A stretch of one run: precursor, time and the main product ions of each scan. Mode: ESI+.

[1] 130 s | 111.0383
peak_mz	87.0034	88.0249	89.0419	97.0087	99.0133	99.0359	99.8984	100.0117	106.0300
rel. int.	72	100	32	68	79	10	30	36	40

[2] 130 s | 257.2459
peak_mz	89.0588	103.0766	111.1003	117.0900	129.0507	129.1139	159.0717	165.9978	173.1449	181.0760	183.1013	191.1612	193.1315	199.9960	214.9834	233.0350	235.0727	237.2203	238.9995	239.1391	241.0352	257.2427
rel. int.	27	50	29	38	36	35	48	44	34	19	39	35	54	22	42	31	51	51	34	39	44	100

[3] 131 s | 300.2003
peak_mz	83.0823	89.0579	90.0635	104.0801	133.0848	140.0760	151.0958	177.1103	178.1136	195.1397	221.1401	225.1311	239.1471	246.0643	257.2432	261.0771	268.0695	276.0751	283.1748	284.1786	285.1749	300.2025
rel. int.	4	12	4	4	23	4	3	19	4	4	4	4	4	4	4	6	5	4	100	25	3	6

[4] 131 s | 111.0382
peak_mz	87.0027	88.0095	88.0213	96.0653	97.0283	99.0122
rel. int.	100	59	41	11	57	52

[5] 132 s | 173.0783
peak_mz	114.0873	115.0746	126.1026	127.1069	131.9279	131.9690	154.9666	156.9601	162.0567
rel. int.	47	85	100	83	88	69	74	64	96

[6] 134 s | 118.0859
peak_mz	100.0774	113.9621	114.9873	118.0842
rel. int.	19	14	6	100

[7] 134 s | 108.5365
peak_mz	86.0050	87.0019	90.9479	96.0167	99.0993
rel. int.	24	72	100	94	24

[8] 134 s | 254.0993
peak_mz	111.0753	133.0836	149.8839	172.0325	172.0987	173.1006	189.0427	196.0879	215.0544	237.0705	254.0955
rel. int.	11	33	12	27	39	48	27	22	36	39	100

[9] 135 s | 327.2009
peak_mz	89.0602	90.0597	111.1129	133.0845	144.0996	177.1117	210.0922	214.0002	220.0948	221.1460	222.1493	223.1579	241.0292	267.2747	268.2306	281.0652	283.1735	284.1833	285.2887	286.2750	311.1415	327.2008
rel. int.	32	13	14	46	13	14	16	16	12	25	13	12	14	12	22	16	14	14	13	21	16	100

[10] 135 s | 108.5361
peak_mz	81.0670	86.0068	87.0034	96.0069
rel. int.	20	76	100	52

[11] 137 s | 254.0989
peak_mz	87.0423	156.9974	171.1157	172.0959	173.1004	177.0247	181.0519	185.9231	188.0379	188.0652	195.0924	201.1192	210.0748	211.0527	219.2020	235.0971	236.9907	237.2141	239.1286	239.8700	247.7666	254.0966
rel. int.	22	22	28	100	15	19	22	21	23	21	26	29	19	21	5	14	19	29	18	10	6	96

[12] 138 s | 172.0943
peak_mz	87.0446	100.9961	103.0704	114.0935	135.0815	144.0971	149.0233	150.0140	167.0290	172.0948
rel. int.	89	66	61	48	45	71	70	85	92	100

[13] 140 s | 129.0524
peak_mz	92.9385	97.0282	118.0384
rel. int.	55	68	100

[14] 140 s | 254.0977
peak_mz	85.0654	87.0404	95.0528	112.0736	113.1273	122.0459	133.0467	151.0957	172.0961	172.1339	173.1007	181.9168	194.0802	194.1217	195.2034	195.9624	214.9141	225.9101	227.0625	235.2006	239.1453	254.0998
rel. int.	22	17	19	18	20	12	18	21	49	24	28	16	19	20	7	17	16	16	19	17	42	100

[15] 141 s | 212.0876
peak_mz	109.0293	130.0825	131.9369	134.1059	134.9406	136.0722	147.0279	158.0227	169.7919	169.9604	170.9596	183.0743	190.0002	193.0844	195.1229	195.9707	196.1238	212.0889
rel. int.	38	32	43	62	40	35	43	38	46	54	34	46	27	16	36	42	55	100

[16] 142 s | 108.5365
peak_mz	75.7879	88.5099	90.9470	97.5137	97.9645	98.5112	106.4562
rel. int.	24	29	18	21	14	100	10

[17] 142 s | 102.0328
peak_mz	88.0223	88.5211	90.5281	97.0282
rel. int.	100	53	56	50

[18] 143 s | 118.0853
peak_mz	96.0088	98.0137	99.9440	100.0494	107.0169	118.0834
rel. int.	33	33	25	41	54	100

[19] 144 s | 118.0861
peak_mz	75.0542	98.9806	112.9794	118.0841
rel. int.	6	11	16	100

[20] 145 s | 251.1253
peak_mz	97.0656	120.0797	123.0827	137.0923	140.0243	145.0103	159.0793	169.1039	175.0651	190.9526	193.0957	205.1313	212.0071	212.0997	217.1995	220.9983	233.1263	234.9480	235.1979	251.1253
rel. int.	26	30	43	32	50	33	26	22	43	49	35	26	30	49	49	29	35	43	34	100

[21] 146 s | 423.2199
peak_mz	173.1581	187.0961	213.1259	245.0551	251.1232	263.0499	276.9876	281.1420	301.1487	335.1703	359.2104	364.9374	366.8044	383.0902	401.2574	403.1113	423.2210
rel. int.	17	15	15	25	21	12	18	17	9	19	13	17	20	18	19	12	100

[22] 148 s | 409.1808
peak_mz	86.0971	110.1051	188.0052	196.0571	238.9964	247.0599	249.0669	250.0687	265.1107	277.9476	317.0602	317.9174	325.2683	349.0237	349.2243	350.9427	362.1208	367.0820	391.1078	401.7230	409.1779
rel. int.	30	24	29	20	24	17	43	22	36	25	21	27	23	16	20	11	9	18	15	24	100

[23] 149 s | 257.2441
peak_mz	95.0800	110.9474	111.1150	121.0837	126.1025	139.1176	147.0883	149.9786	173.1030	176.9348	177.1596	183.1093	197.1833	201.1785	212.9399	214.9259	215.1154	216.1108	223.0924	228.9080	249.1579
rel. int.	14	58	76	88	92	77	49	61	59	55	77	54	77	59	19	36	100	46	66	42	64

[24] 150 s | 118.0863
peak_mz	78.0562	99.9421	107.9733	108.9546	112.9881	118.0837
rel. int.	6	20	21	18	28	100

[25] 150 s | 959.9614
peak_mz	170.0772	380.1657	409.1846	458.1392	499.2095	505.1925	519.9319	531.0007	556.0446	626.0290	702.2978	744.7234	747.0092	775.1700	781.5482	784.0176	788.2036	791.8802	820.0696	871.0377	957.9708	959.9644
rel. int.	39	59	38	35	41	33	47	40	51	66	55	44	37	55	41	35	46	44	35	33	39	100

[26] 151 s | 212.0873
peak_mz	101.0222	113.9599	125.0934	128.0770	130.0894	133.0858	133.1088	139.0802	143.9946	148.0253	149.0623	149.0920	152.1190	177.0970	179.0513	188.9824	194.9420	195.1211	196.1045	205.0173	209.0734	212.0903
rel. int.	50	19	37	45	52	44	39	42	39	48	43	48	64	59	12	32	85	42	25	49	33	100

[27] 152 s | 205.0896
peak_mz	88.0374	91.8742	95.0829	113.0597	115.0746	123.0760	130.0803	144.1020	152.1263	159.0717	161.0662	163.0477	169.0805	170.0927	181.9545	182.0082	183.0724	185.0811	187.0906	188.1008	189.0458	205.0904
rel. int.	25	12	22	32	20	22	21	26	24	27	24	25	32	26	20	17	16	6	29	17	14	100

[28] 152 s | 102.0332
peak_mz	79.0182	84.9555	88.0243	97.0283
rel. int.	61	49	73	100

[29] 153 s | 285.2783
peak_mz	85.1003	105.0355	113.0619	117.0922	132.1015	159.1419	169.1969	187.1477	187.8173	209.1137	215.2000	231.2511	251.1326	256.0680	258.9166	260.1849	267.0306	267.1475	267.1768	267.9669	268.1427	285.2823
rel. int.	62	59	40	58	48	55	55	42	19	24	31	18	31	37	45	56	52	33	40	27	35	100

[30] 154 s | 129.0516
peak_mz	97.9921	110.0280	111.9624	129.0507
rel. int.	18	100	90	89

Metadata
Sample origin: Homo sapiens
Acquired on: maXis
Sample: time: week 0; treatment: personal products before study; material: skin swab, Face; clinical group: healthy; method: C18 positive ESI, maXis Q-TOF
Dataset: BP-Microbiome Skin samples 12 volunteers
